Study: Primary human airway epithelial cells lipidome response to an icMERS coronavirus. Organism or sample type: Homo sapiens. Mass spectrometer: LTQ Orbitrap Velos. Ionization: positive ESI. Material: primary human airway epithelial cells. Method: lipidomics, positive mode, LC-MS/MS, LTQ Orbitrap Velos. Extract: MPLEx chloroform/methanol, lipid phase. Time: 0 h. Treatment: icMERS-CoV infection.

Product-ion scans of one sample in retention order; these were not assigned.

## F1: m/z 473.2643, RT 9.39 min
[209.1590]=6
[253.1397]=8
[269.2429]=9
[283.1556]=10
[293.1390]=6
[314.2980]=6
[325.2873]=10
[339.1475]=6
[339.8490]=6
[341.2297]=9
[343.1960]=6
[357.3068]=7
[361.3114]=6
[367.3559]=7
[371.4152]=8
[385.2527]=14
[386.1927]=11
[387.2716]=8
[395.2961]=6
[397.3131]=7
[399.2765]=9
[410.4388]=7
[412.3279]=16
[413.2042]=19
[414.1237]=11
[415.1887]=29
[416.2990]=9
[427.1793]=6
[429.1418]=20
[431.0580]=6
[437.3175]=24
[438.3299]=12
[441.1707]=10
[455.2709]=100
[456.2438]=33
[465.0944]=9

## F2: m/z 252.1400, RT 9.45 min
[105.0629]=7
[106.0738]=2
[113.0670]=4
[117.1118]=2
[131.1078]=2
[132.0538]=5
[133.1486]=3
[135.1446]=2
[145.0407]=8
[146.1354]=18
[147.1379]=2
[148.9673]=8
[151.1358]=3
[152.1846]=5
[153.1359]=2
[169.1263]=5
[173.1034]=3
[178.1360]=4
[181.1976]=3
[182.1342]=9
[192.1889]=5
[193.0674]=6
[193.9763]=5
[196.1691]=3
[206.1090]=11
[207.1939]=5
[210.1551]=9
[211.1580]=8
[216.2111]=4
[220.1060]=52
[220.9847]=3
[224.2658]=5
[225.2289]=7
[233.2724]=17
[234.1528]=100
[235.1826]=12

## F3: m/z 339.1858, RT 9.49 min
[105.0597]=17
[123.0383]=3
[207.2014]=2
[217.1065]=18
[219.1335]=5
[233.1647]=3
[235.2384]=2
[239.2578]=2
[261.1546]=5
[275.2867]=3
[277.3182]=2
[279.2466]=10
[281.2491]=7
[283.1990]=2
[293.2057]=10
[295.2049]=2
[297.1456]=5
[303.2732]=10
[307.3340]=3
[311.2300]=7
[320.3953]=2
[321.2058]=100
[322.2072]=8
[323.1089]=2

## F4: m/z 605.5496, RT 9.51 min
[135.1081]=5
[137.0908]=6
[149.0802]=5
[151.0787]=3
[165.0669]=4
[207.1403]=3
[230.2147]=6
[247.2784]=13
[265.2854]=56
[266.2048]=5
[267.2471]=33
[303.3001]=3
[321.2263]=13
[322.2477]=5
[342.1503]=3
[365.1115]=3
[376.3063]=3
[383.2454]=4
[384.2312]=3
[463.4664]=4
[473.2996]=3
[475.3665]=9
[489.3705]=3
[499.3100]=3
[501.0711]=4
[501.7569]=3
[531.6124]=15
[545.2549]=11
[546.2470]=3
[547.2654]=7
[569.5231]=9
[570.3940]=4
[577.6976]=3
[587.3696]=32
[588.2200]=17
[605.5425]=100

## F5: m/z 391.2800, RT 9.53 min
[71.0998]=16
[113.0842]=32
[138.1499]=7
[148.9854]=100
[155.1869]=3
[156.1380]=6
[166.9533]=21
[179.2324]=4
[193.1465]=6
[207.2213]=4
[237.1339]=10
[251.1251]=7
[261.0081]=22
[266.8270]=4
[278.1620]=11
[279.1241]=96
[289.2727]=8
[291.3542]=3
[293.2360]=7
[307.2619]=10
[313.1430]=6
[315.2812]=6
[316.2253]=33
[317.2212]=7
[327.2193]=5
[331.2188]=9
[331.9518]=4
[333.3288]=8
[334.2588]=13
[335.1590]=5
[345.2976]=9
[347.1596]=8
[355.2561]=9
[363.2751]=4
[373.2611]=84
[374.2374]=17

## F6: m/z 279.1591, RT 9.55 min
[105.1265]=2
[109.0885]=2
[123.0373]=6
[137.0634]=2
[141.9955]=7
[143.0136]=8
[148.9314]=19
[151.1211]=5
[156.9876]=6
[159.0887]=7
[161.0497]=3
[167.0842]=4
[179.1179]=2
[181.1065]=3
[193.1106]=3
[195.0857]=3
[203.2568]=8
[205.0116]=90
[207.1663]=2
[217.1133]=2
[219.2022]=17
[221.2142]=12
[223.1406]=8
[232.2066]=2
[233.2097]=8
[235.0698]=3
[237.1902]=4
[243.1949]=12
[247.1406]=8
[250.2024]=3
[251.2420]=5
[259.3105]=2
[260.2289]=6
[261.1632]=100
[262.0144]=5

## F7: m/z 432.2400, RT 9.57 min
[170.9095]=2
[208.8847]=2
[211.0072]=2
[279.1813]=2
[302.2524]=4
[305.0588]=2
[306.3201]=2
[318.9367]=4
[320.2607]=3
[320.8700]=13
[321.9396]=3
[322.9268]=12
[330.1960]=6
[341.1798]=2
[343.2625]=3
[344.1039]=7
[355.1768]=2
[369.2404]=5
[374.3265]=6
[387.2009]=8
[396.1893]=5
[397.1959]=6
[414.2250]=26
[415.2326]=100

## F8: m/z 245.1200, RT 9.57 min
[91.0542]=4
[95.0492]=5
[95.0854]=11
[105.0334]=4
[107.0492]=4
[117.0694]=3
[121.0282]=5
[123.0802]=15
[133.0647]=4
[135.0802]=23
[141.0691]=3
[147.0802]=9
[149.0594]=100
[161.0956]=16
[167.0852]=6
[173.0960]=10
[175.0751]=9
[175.1115]=18
[187.1109]=12
[189.0906]=23
[189.1271]=17
[199.1108]=7
[201.1266]=12
[203.1064]=14
[203.1425]=12
[217.0965]=9
[217.1218]=52
[217.1584]=20
[227.1060]=8
[227.1428]=13

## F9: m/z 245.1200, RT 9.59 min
[89.0668]=3
[105.0700]=5
[107.1276]=4
[121.1385]=5
[123.1190]=12
[125.1063]=4
[133.0632]=4
[135.0892]=10
[137.1720]=4
[145.8777]=3
[147.1634]=3
[149.0548]=24
[151.1508]=4
[161.1489]=12
[163.1958]=6
[165.1590]=3
[168.1173]=3
[169.1745]=5
[171.0869]=9
[173.1671]=12
[174.1099]=4
[175.0797]=21
[177.1760]=4
[187.1820]=28
[189.1497]=45
[199.2270]=8
[201.1671]=18
[203.1799]=32
[204.0128]=8
[209.1165]=4
[213.1234]=6
[215.2436]=6
[217.1172]=74
[217.8943]=6
[227.1586]=100
[228.1163]=15

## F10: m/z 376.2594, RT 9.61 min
[209.1980]=10
[210.2155]=3
[257.1509]=3
[292.2657]=7
[293.1365]=90
[294.0375]=3
[302.2054]=38
[303.2514]=3
[317.3146]=4
[358.2650]=100
[359.2118]=11

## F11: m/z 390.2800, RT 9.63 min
[139.0471]=3
[209.1293]=2
[223.1368]=3
[239.2283]=2
[241.2571]=3
[263.1779]=3
[288.0927]=2
[292.2625]=3
[293.2008]=17
[302.2867]=9
[306.2296]=24
[307.2537]=29
[308.3487]=6
[309.3859]=3
[313.2358]=4
[316.2941]=21
[320.3931]=4
[327.2456]=6
[328.2836]=3
[329.3914]=3
[330.2794]=4
[332.2733]=6
[334.1255]=3
[337.2154]=3
[343.2787]=3
[344.3970]=9
[345.4146]=6
[346.3233]=4
[354.2903]=3
[355.2206]=18
[358.2939]=3
[360.3503]=3
[362.3429]=4
[371.2154]=4
[372.2746]=100
[373.2255]=56

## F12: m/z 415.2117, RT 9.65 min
[91.0530]=3
[117.0409]=2
[119.0310]=100
[120.0541]=48
[126.9611]=7
[132.9708]=5
[134.0176]=4
[247.1253]=2
[248.1595]=3
[277.1194]=4
[278.1619]=6
[279.1825]=4
[280.1019]=5
[295.0762]=16
[296.1166]=20
[297.0537]=2
[353.2974]=2
[381.2630]=3
[397.3024]=3
[398.2570]=10
[399.2425]=13

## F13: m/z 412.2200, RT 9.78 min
[245.1121]=1
[295.2190]=1
[309.2190]=1
[310.2228]=3
[311.2010]=5
[327.2534]=2
[328.1272]=5
[329.2021]=5
[336.2747]=2
[337.3285]=3
[338.2356]=6
[351.2824]=5
[352.2581]=2
[353.4112]=2
[354.2354]=2
[368.2600]=2
[370.2928]=1
[375.2292]=1
[376.2202]=1
[377.3454]=2
[380.2463]=1
[393.2763]=10
[394.2495]=21
[395.2480]=15
[412.2217]=100

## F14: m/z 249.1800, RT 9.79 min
[105.0268]=2
[109.1033]=5
[127.0437]=5
[132.0808]=7
[135.0322]=15
[149.0722]=11
[151.1122]=3
[161.1142]=2
[175.1078]=20
[179.0491]=5
[189.1140]=4
[191.0908]=9
[192.0524]=2
[193.0747]=24
[203.1182]=5
[205.1625]=4
[207.1754]=2
[217.0994]=5
[221.1472]=3
[231.1642]=100
[231.9868]=2

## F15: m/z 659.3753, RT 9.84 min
[211.1937]=13
[283.2982]=19
[284.3189]=12
[307.1177]=9
[321.3305]=18
[338.9944]=16
[340.2904]=14
[368.8314]=11
[374.3555]=12
[376.4186]=14
[391.3423]=12
[429.2359]=13
[459.2615]=14
[467.3271]=24
[469.2592]=14
[484.1696]=12
[495.0660]=17
[513.3817]=22
[529.3818]=19
[541.6961]=10
[561.2562]=10
[572.4285]=16
[573.6274]=13
[574.5686]=10
[601.4764]=41
[602.2045]=13
[603.9108]=11
[611.4296]=11
[613.6116]=12
[614.9394]=11
[615.6147]=10
[622.6877]=17
[623.3581]=38
[629.4272]=13
[641.4996]=100
[642.5861]=16

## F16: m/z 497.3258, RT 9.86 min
[239.2910]=4
[277.2459]=3
[279.1587]=3
[281.2307]=4
[293.1964]=3
[311.2314]=4
[339.3945]=3
[365.1534]=5
[367.1580]=8
[377.2121]=5
[379.1973]=4
[381.1506]=3
[392.3896]=3
[401.3200]=5
[406.3763]=3
[407.3693]=3
[409.4014]=8
[410.2511]=100
[411.2358]=3
[415.4174]=3
[419.3384]=15
[420.4481]=3
[421.3801]=7
[423.3204]=8
[435.3354]=4
[437.2917]=19
[439.3495]=23
[451.3401]=3
[453.4630]=6
[459.0882]=4
[461.2612]=12
[462.3648]=4
[465.3753]=16
[479.3004]=63
[480.3758]=12
[481.2946]=3

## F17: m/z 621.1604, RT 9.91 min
[148.9802]=4
[193.0318]=20
[531.3722]=2
[532.4246]=3
[577.2165]=100
[577.9292]=6
[602.5627]=2
[603.4289]=38
[604.3989]=68

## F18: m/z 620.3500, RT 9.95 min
[101.0596]=9
[111.0440]=25
[112.0473]=8
[129.0544]=36
[130.0578]=11
[131.0587]=3
[147.0650]=6
[148.0677]=3
[149.0229]=10
[183.1015]=27
[184.1047]=16
[185.1074]=6
[193.0493]=23
[201.1119]=100
[202.1153]=59
[203.1169]=32
[255.1586]=11
[256.1620]=10
[257.1642]=7
[311.1482]=4
[312.1525]=4
[313.1543]=4
[329.1591]=11
[330.1626]=16
[331.1642]=15
[383.2038]=3
[384.2083]=5
[385.2119]=7
[401.2165]=15
[402.2196]=27
[403.2224]=38
[513.2601]=6
[531.2700]=7
[577.1328]=18
[603.3275]=19

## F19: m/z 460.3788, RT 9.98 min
[119.0278]=3
[281.1999]=2
[295.2748]=2
[324.1237]=4
[397.1945]=5
[402.2750]=2
[415.2812]=100
[416.2133]=4
[425.2549]=4
[442.3376]=10
[443.2780]=15

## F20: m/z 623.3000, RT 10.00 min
[192.9844]=11
[194.0014]=7
[195.1087]=7
[345.2307]=4
[409.2430]=5
[423.3358]=6
[503.3027]=6
[525.3031]=5
[535.3372]=6
[563.3620]=6
[565.4197]=10
[578.2457]=7
[579.2767]=100
[580.3589]=8
[581.1187]=4
[587.3414]=13
[605.2845]=37
[606.4288]=24
[614.4830]=12

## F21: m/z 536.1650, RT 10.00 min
[149.0446]=48
[167.0552]=16
[221.0840]=9
[223.0632]=9
[225.0426]=3
[239.0943]=6
[281.0508]=50
[299.0613]=100
[326.9651]=4
[341.0171]=8
[344.9760]=20
[355.0699]=3
[359.0280]=16
[415.0360]=43
[503.1074]=3

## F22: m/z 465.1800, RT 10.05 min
[331.1873]=3
[376.4326]=3
[377.2566]=11
[387.2050]=61
[409.1079]=63
[433.1579]=100
[433.9897]=3
[447.2726]=5
[448.2921]=3

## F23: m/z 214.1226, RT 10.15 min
[72.0509]=9
[74.1092]=3
[88.1145]=7
[99.1044]=3
[100.0868]=3
[111.0744]=2
[112.1252]=6
[121.0971]=2
[123.1597]=4
[126.0417]=2
[128.1176]=4
[138.0182]=3
[144.1704]=2
[154.1740]=20
[155.1086]=12
[157.9846]=93
[158.7985]=3
[163.1657]=6
[164.8466]=3
[168.1106]=10
[169.0478]=10
[169.8210]=5
[172.1194]=12
[178.2238]=11
[179.1324]=34
[183.1953]=3
[186.1553]=3
[194.1540]=4
[196.0102]=100
[197.0933]=38
[199.1389]=3

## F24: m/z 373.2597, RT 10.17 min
[187.1202]=4
[251.2827]=3
[253.1470]=4
[283.1680]=2
[289.2628]=3
[291.2414]=2
[299.1934]=4
[309.1497]=3
[313.1804]=4
[315.2411]=3
[316.2553]=3
[317.0884]=30
[326.2681]=9
[327.2104]=10
[328.1741]=4
[337.2739]=7
[338.1616]=2
[341.3635]=2
[345.2862]=3
[355.1960]=100
[356.2006]=19
[357.1399]=3

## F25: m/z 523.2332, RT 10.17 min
[108.0443]=100
[130.1105]=6
[159.1289]=5
[257.1505]=6
[289.2887]=6
[319.1934]=6
[320.8139]=5
[393.2433]=6
[412.0453]=11
[420.2067]=7
[505.1042]=10

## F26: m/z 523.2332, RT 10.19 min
[184.8899]=3
[227.2115]=3
[307.1861]=5
[321.3147]=3
[325.2195]=3
[335.2501]=4
[365.4260]=2
[374.2971]=2
[375.2624]=2
[383.1336]=3
[391.2631]=3
[393.0781]=6
[419.2917]=4
[421.2807]=7
[422.3715]=2
[435.3378]=10
[436.3188]=3
[437.2993]=3
[445.2240]=3
[446.3742]=7
[447.3430]=6
[449.2257]=3
[451.2622]=3
[461.3237]=5
[463.2599]=19
[464.3884]=4
[465.2715]=40
[469.2300]=4
[470.3928]=4
[476.1221]=2
[477.2635]=5
[479.2007]=3
[487.3219]=6
[504.3683]=13
[505.2382]=100
[506.2190]=14

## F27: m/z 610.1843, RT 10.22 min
[149.0447]=17
[167.0552]=5
[187.0960]=4
[221.0842]=24
[225.0426]=3
[239.0947]=17
[266.9982]=3
[281.0508]=12
[285.0093]=27
[299.0614]=22
[344.9765]=4
[355.0697]=100
[400.9842]=10
[415.0362]=10
[418.9948]=8
[489.0555]=2

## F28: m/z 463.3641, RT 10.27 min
[376.3025]=100
[390.4123]=7
[403.3114]=2
[405.2773]=3
[407.1270]=59
[408.0397]=3
[445.3354]=12
[446.2524]=30

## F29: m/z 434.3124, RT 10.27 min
[95.1291]=9
[107.9806]=9
[111.8622]=8
[117.0097]=15
[142.9989]=9
[150.0592]=9
[155.1725]=10
[268.0537]=14
[290.9286]=8
[331.8990]=9
[350.1282]=23
[350.2414]=16
[352.1469]=77
[363.3045]=13
[376.2589]=100
[378.0944]=23
[380.3302]=19
[381.3153]=51
[398.3423]=27
[416.2928]=30
[416.3542]=26
[422.8934]=11

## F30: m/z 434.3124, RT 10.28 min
[107.0799]=3
[185.1501]=3
[189.1441]=3
[215.1569]=3
[227.2744]=4
[251.1771]=2
[265.1395]=2
[279.1272]=4
[280.2466]=7
[294.2081]=2
[298.1549]=2
[301.2806]=3
[322.1463]=7
[323.0992]=2
[325.0726]=4
[350.2934]=3
[362.3543]=2
[363.4220]=21
[374.4003]=3
[375.4444]=2
[376.2557]=29
[377.1598]=8
[378.2671]=14
[380.4496]=6
[381.3954]=96
[390.3069]=3
[398.3952]=24
[399.4022]=18
[402.3048]=2
[416.4044]=100
[417.3410]=23
